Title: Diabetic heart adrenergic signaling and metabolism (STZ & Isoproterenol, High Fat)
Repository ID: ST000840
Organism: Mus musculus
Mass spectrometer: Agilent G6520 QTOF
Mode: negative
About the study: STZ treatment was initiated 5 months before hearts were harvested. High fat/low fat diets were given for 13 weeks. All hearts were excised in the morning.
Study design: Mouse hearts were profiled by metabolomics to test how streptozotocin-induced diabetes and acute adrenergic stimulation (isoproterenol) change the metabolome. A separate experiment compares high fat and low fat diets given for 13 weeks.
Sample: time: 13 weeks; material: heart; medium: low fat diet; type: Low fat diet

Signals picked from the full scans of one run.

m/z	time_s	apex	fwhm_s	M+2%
1108.772	251	1.1e4	14	-
793.518	251	8.3e3	25	-
1086.784	251	4.0e3	15	-
181.067	252	4.8e3	73	-
267.227	253	5.2e4	13	-
1084.770	253	7.1e3	14	-
351.318	253	4.4e3	20	-
277.211	254	3.2e5	13	-
325.303	254	6.2e3	22	-
351.213	255	6.4e3	12	-
275.195	255	4.1e3	13	-
255.227	255	3.4e6	12	2
1176.211	255	9.8e3	12	11
265.210	255	4.3e3	13	-
113.022	256	5.1e3	72	-
253.212	257	1.1e6	12	-
296.128	258	8.6e3	34	-
293.204	258	5.1e3	27	-
1174.195	258	4.5e3	11	-
251.196	261	6.0e4	12	-
241.211	261	4.6e4	13	-
249.180	261	1.1e4	13	-
343.220	261	6.7e3	19	-
295.222	262	1.4e4	11	-
239.194	262	6.2e3	15	-
117.072	264	3.2e4	45	-
365.334	264	1.9e4	21	-
367.097	265	1.3e4	57	-
405.147	265	1.2e4	38	14
59.013	265	5.0e3	139	-
310.118	266	1.1e4	16	-
116.069	267	5.2e5	47	-
227.196	268	2.6e5	13	2
319.220	269	1.1e4	16	-
152.040	269	6.7e3	96	-
225.180	271	6.5e4	16	-
339.319	271	1.4e4	25	5
269.207	271	1.1e4	14	-
237.180	272	5.8e4	15	-
511.291	272	4.4e3	22	-
509.277	274	1.7e4	20	-
269.120	274	4.0e3	24	-
267.192	276	9.0e3	13	-
190.013	276	4.1e3	82	-
223.164	278	3.0e4	16	-
213.180	278	7.8e3	16	-
773.514	278	5.2e3	33	-
507.262	281	1.2e4	20	-
745.486	282	7.0e4	25	13
771.500	283	1.2e4	27	-
483.262	286	1.9e4	17	5
243.190	286	6.0e3	16	-
816.516	287	5.6e3	43	-
135.028	288	9.7e4	28	1
297.236	288	6.5e3	22	-
199.165	290	2.5e4	16	-
241.176	291	1.2e4	17	-
164.067	293	2.9e4	27	-
203.077	293	1.6e4	23	-
197.150	295	5.5e3	19	-
239.159	297	8.4e3	18	-
911.603	297	4.0e3	39	-
130.059	303	4.6e4	78	-
88.038	304	5.3e4	73	-
282.077	304	5.3e3	35	-
185.149	304	4.3e3	17	-
188.017	306	1.2e4	79	-
299.081	306	5.1e3	66	-
364.223	307	4.6e3	60	-
293.169	308	1.4e4	20	-
472.168	309	8.2e3	60	-
283.107	312	3.6e4	67	-
213.958	316	2.1e4	12	11
215.159	317	7.1e3	20	-
936.606	318	1.9e4	44	-
148.039	318	7.3e3	39	-
112.049	319	9.3e3	70	-
978.957	319	6.6e3	11	-
841.529	322	1.9e4	101	-
935.603	323	3.4e4	43	-
937.610	324	6.5e3	45	-
213.144	324	6.2e3	21	-
171.134	325	1.2e4	20	-
269.073	327	6.2e3	39	-
303.043	330	1.5e4	42	-
840.527	331	3.7e4	102	-
367.349	332	5.5e3	42	-
267.067	333	3.0e5	41	-
305.042	333	5.6e3	41	-
1072.611	334	8.0e3	36	-
114.053	334	7.7e3	50	-
420.115	335	1.1e4	34	-
291.160	338	8.3e3	38	6
864.557	342	4.8e4	55	-
325.024	344	1.0e4	42	-
890.572	347	5.6e3	56	-
866.545	348	2.6e4	62	-
428.169	348	1.0e4	33	-
157.119	354	5.6e4	23	-
179.051	354	1.0e4	70	-
747.502	355	1.0e5	52	-
749.508	362	1.3e4	50	-
196.070	363	4.8e3	63	-
146.078	364	1.8e4	63	-
221.076	365	8.3e3	22	-
220.113	368	5.3e3	59	-
187.129	369	5.1e3	21	-
59.013	372	5.0e3	78	-
379.080	381	6.3e3	129	-
786.492	386	1.8e4	59	-
773.518	387	1.4e4	61	-
774.527	388	2.4e4	177	-
848.566	388	6.0e3	55	-
842.536	389	2.0e4	163	-
143.104	389	6.4e3	23	-
377.077	390	1.5e4	125	-
787.495	390	9.3e3	58	-
824.523	390	4.0e3	61	-
850.556	394	4.1e3	85	-
884.520	395	8.8e3	56	-
767.525	396	9.4e3	186	-
868.552	396	5.5e3	198	-
857.502	398	1.0e4	55	-
883.517	399	1.6e4	56	-
858.506	404	5.2e3	56	-
766.522	407	1.9e4	186	-
775.530	415	1.1e4	188	-
816.545	420	2.5e4	92	-
793.522	421	9.0e3	81	-
794.517	422	7.8e3	77	-
859.516	423	7.7e3	77	-
792.519	426	1.9e4	76	-
818.536	429	2.3e4	88	-
180.062	434	1.7e4	51	-
845.555	435	4.7e3	97	-
982.973	438	1.7e4	24	5
819.539	439	1.2e4	76	-
833.501	445	4.5e3	74	-
844.550	447	9.1e3	112	-
210.003	447	4.5e3	12	-
145.083	448	5.3e3	16	-
621.287	453	9.2e3	24	9
619.276	457	5.3e4	22	-
599.307	458	2.4e4	18	-
182.008	462	6.3e4	13	6
149.983	462	9.4e3	14	-
597.290	468	5.9e3	17	-
595.276	471	9.6e3	19	-
175.039	472	1.0e4	359	-
536.493	472	8.6e3	49	-
572.469	474	1.7e4	54	-
574.468	478	7.0e3	50	11
115.073	481	7.5e3	12	-
742.523	482	7.5e3	95	-
131.068	489	5.7e3	13	-
182.044	495	5.1e3	23	-
909.532	498	1.2e4	46	-
181.961	498	7.5e3	16	-
243.173	498	4.4e3	13	-
242.170	501	2.7e4	13	-
237.085	502	4.2e3	40	-
417.992	504	8.0e3	21	23
286.972	507	6.0e3	29	17
1023.999	523	4.1e3	12	-
1187.609	526	9.3e3	22	-
126.001	527	1.5e5	35	-
624.053	527	4.6e4	31	-
751.062	527	3.0e4	30	-
1044.994	527	1.1e4	32	-
1188.107	527	4.9e3	24	-
1124.604	527	4.6e3	22	-
499.041	528	1.4e5	33	20
1124.102	528	1.6e4	25	57
117.053	528	7.9e3	11	-
1198.598	528	4.8e3	28	-
874.078	529	9.2e4	29	38
999.089	529	1.7e4	26	42
124.004	530	2.9e6	35	-
249.017	530	1.5e5	33	10
749.066	530	9.4e4	30	-
1186.612	530	6.6e3	22	-
374.029	531	1.9e4	34	-
626.050	531	1.2e4	31	-
1061.597	531	5.4e3	22	-
127.004	531	4.9e3	35	-
878.072	532	6.0e3	28	-
753.060	532	5.0e3	29	-
1197.599	532	4.0e3	30	-
106.978	533	5.0e3	36	-
79.956	534	6.6e3	35	-
1146.082	537	7.0e3	35	50
898.056	538	9.4e3	37	19
1021.070	540	9.9e3	36	46
118.049	540	7.6e3	42	-
771.047	541	3.7e4	41	35
896.058	541	2.3e4	37	-
396.010	541	8.7e3	44	-
521.023	543	5.2e4	45	21
646.035	543	1.3e4	41	-
1043.052	544	6.5e3	12	-
918.041	545	9.2e3	14	42
885.532	546	1.1e5	66	18
793.028	546	1.8e4	12	30
957.580	546	6.7e3	43	-
668.016	547	5.1e3	13	29
270.998	548	1.6e5	22	10
815.010	548	9.4e3	11	34
190.050	548	6.3e3	11	-
543.005	549	2.9e4	12	22
940.020	549	4.4e3	11	39
417.992	550	3.1e4	13	16
166.014	550	1.6e4	11	-
564.986	551	2.2e4	10	21
836.992	551	6.2e3	9	30
1032.527	551	5.9e3	18	25
173.114	551	4.7e3	11	-
711.978	552	7.9e3	9	31
328.956	552	4.2e3	14	-
858.974	552	4.2e3	8	35
586.040	553	4.1e3	12	20
439.047	554	1.3e4	15	12
475.949	554	5.0e3	11	-
181.962	556	1.4e4	32	40
292.052	557	5.1e4	21	6
131.079	557	1.5e4	23	-
314.034	558	6.4e3	23	9
460.100	559	9.2e3	17	9
196.025	559	5.9e3	12	-
518.057	559	5.4e3	18	-
497.004	559	5.1e3	16	-
127.048	560	4.7e4	25	-
350.010	560	8.9e3	20	-
151.999	560	5.9e3	13	-
145.059	561	4.1e5	24	1
178.014	561	2.5e4	12	7
174.084	561	1.1e4	21	-
109.038	561	6.0e3	24	-
313.107	563	5.4e4	16	3
128.034	563	1.7e4	28	-
335.088	564	1.0e4	18	-
481.155	564	6.4e3	14	-
539.118	564	5.2e3	16	-
205.013	565	1.2e4	20	-
373.061	565	4.2e3	18	-
203.016	566	3.5e4	21	-
371.064	566	1.1e4	15	-
227.060	566	9.1e3	23	-
357.070	566	5.5e3	17	-
393.046	567	4.1e3	19	-
167.040	568	6.1e4	24	-
224.998	568	8.1e3	23	-
249.040	569	4.1e3	20	-
207.040	570	7.8e3	20	-
124.995	574	7.9e3	11	-
568.258	582	8.3e3	18	-
188.935	587	9.4e3	31	-
141.014	588	1.3e4	57	-
59.013	590	5.5e3	57	-
122.965	591	8.7e3	35	-
246.893	592	5.3e3	29	-
524.289	592	4.9e3	17	-
126.009	593	4.3e3	22	-
104.033	594	8.1e3	22	-
176.040	598	5.6e3	23	-
153.025	600	5.4e3	19	-
113.033	604	4.2e3	22	-
131.043	606	1.3e4	25	-
212.016	607	4.9e3	27	-
154.059	616	3.8e4	33	-
92.926	620	6.4e3	28	-
441.125	620	5.1e3	25	-
94.923	621	4.5e3	25	-
868.548	623	1.2e4	30	-
943.492	623	4.4e3	45	-
270.792	624	5.6e3	15	-
861.534	626	8.7e3	30	19
268.796	626	7.3e3	17	-
869.551	626	7.1e3	26	42
152.880	626	4.6e3	23	-
283.075	626	4.2e3	8	-
134.893	626	4.0e3	31	-
266.798	627	4.6e3	17	-
145.049	629	3.4e4	11	-
300.034	629	8.3e3	9	-
270.970	631	4.3e3	6	-
983.550	632	6.0e3	5	25
188.935	636	6.2e3	43	-
87.007	640	4.2e3	14	-
146.979	641	5.9e3	12	-
115.018	642	8.6e4	15	1
171.023	642	6.6e3	14	-
108.988	642	5.8e3	14	-
89.023	642	5.5e3	14	-
223.014	642	4.9e3	12	-
193.003	642	4.6e3	17	-
187.038	642	1.1e6	15	2
186.041	642	2.8e5	15	-
1010.007	642	3.8e4	13	5
201.034	642	2.8e4	9	-
114.022	642	2.1e4	16	-
221.007	642	1.2e4	17	-
293.027	642	4.1e3	9	-
111.004	643	7.0e3	14	-
922.599	643	5.3e3	13	27
148.981	643	5.2e3	14	-
181.046	648	4.6e3	9	-
189.036	652	1.2e4	6	-
122.965	653	6.0e3	54	-
965.980	654	7.4e3	10	5
239.109	659	5.2e3	18	-
438.160	659	4.6e3	10	-
218.098	660	1.1e5	11	2
322.071	660	1.1e4	11	5
146.079	661	7.0e3	11	-
309.106	665	1.4e4	11	8
893.592	666	5.7e3	224	-
128.032	671	5.3e4	10	-
150.013	671	4.8e3	9	-
894.577	677	4.9e3	167	-
834.511	682	2.0e4	118	-
892.589	685	1.0e4	227	-
789.511	687	5.3e3	191	-
173.100	688	1.3e4	26	-
131.079	688	4.3e3	24	-
835.515	689	1.1e4	109	-
103.038	690	4.1e3	11	-
217.078	691	9.7e3	11	-
147.062	695	6.4e3	11	-
762.492	698	1.5e4	222	-
788.507	699	1.0e4	204	-
108.018	709	8.6e3	15	-
173.003	709	4.1e3	13	-
151.022	710	1.6e5	15	1
225.094	710	2.4e4	16	-
135.026	733	5.6e4	9	2
279.047	733	9.0e3	7	-
245.038	745	1.6e4	9	-
145.095	751	2.2e4	29	-
286.054	753	1.0e4	10	10
108.899	758	4.1e3	108	-
154.917	775	4.3e3	16	-
138.938	777	4.1e3	119	-
220.882	782	7.9e3	101	-
59.013	782	7.5e3	111	-
236.856	786	9.0e3	86	-
154.917	789	4.0e3	9	-
154.913	799	4.5e3	13	-
324.087	800	5.5e3	11	-
154.918	810	4.0e3	10	-
154.912	827	4.0e3	28	-
167.017	828	1.6e4	11	-
169.982	838	2.7e4	9	9
154.008	838	1.3e4	9	-
303.017	839	2.3e4	7	10
287.043	839	1.1e4	7	3
114.017	839	6.8e3	9	-
340.974	839	5.5e3	6	14
362.956	839	4.7e3	6	-
88.038	839	4.5e3	10	-
71.013	839	4.4e3	10	-
132.027	840	2.3e5	10	1
115.001	840	1.6e4	9	3
376.969	841	7.4e3	8	-
317.033	842	3.7e4	8	10
354.989	842	1.1e4	6	18
339.014	842	8.6e3	8	-
301.059	843	1.7e4	9	-
146.043	846	7.1e5	10	1
128.032	846	9.5e4	10	1
102.054	846	9.1e4	10	1
331.048	846	8.2e4	9	9
315.074	846	3.6e4	9	-
369.003	846	2.9e4	9	17
168.024	846	2.5e4	14	-
185.997	846	4.4e3	14	-
575.989	846	4.0e3	9	-
183.997	847	4.8e4	14	-
353.029	847	2.2e4	9	-
390.984	847	1.5e4	11	-
406.958	847	1.3e4	11	26
375.011	847	6.4e3	10	-
337.055	847	4.5e3	10	-
203.999	848	4.7e3	14	-
257.928	849	4.3e3	16	-
219.973	849	4.0e3	15	-
241.956	851	4.6e3	13	-
239.963	851	4.0e3	16	-
236.856	861	5.5e3	42	-
138.938	862	4.2e3	103	-
428.017	865	5.9e3	10	-
540.043	868	6.5e3	11	-
220.882	868	5.0e3	70	-
239.029	908	7.2e3	9	-
124.004	908	4.2e3	21	-
445.044	926	1.6e4	11	4
308.069	943	4.1e3	30	-
306.070	946	5.7e4	29	-
328.051	946	4.5e3	30	-
168.039	947	6.3e3	21	-
344.025	947	5.2e3	26	-
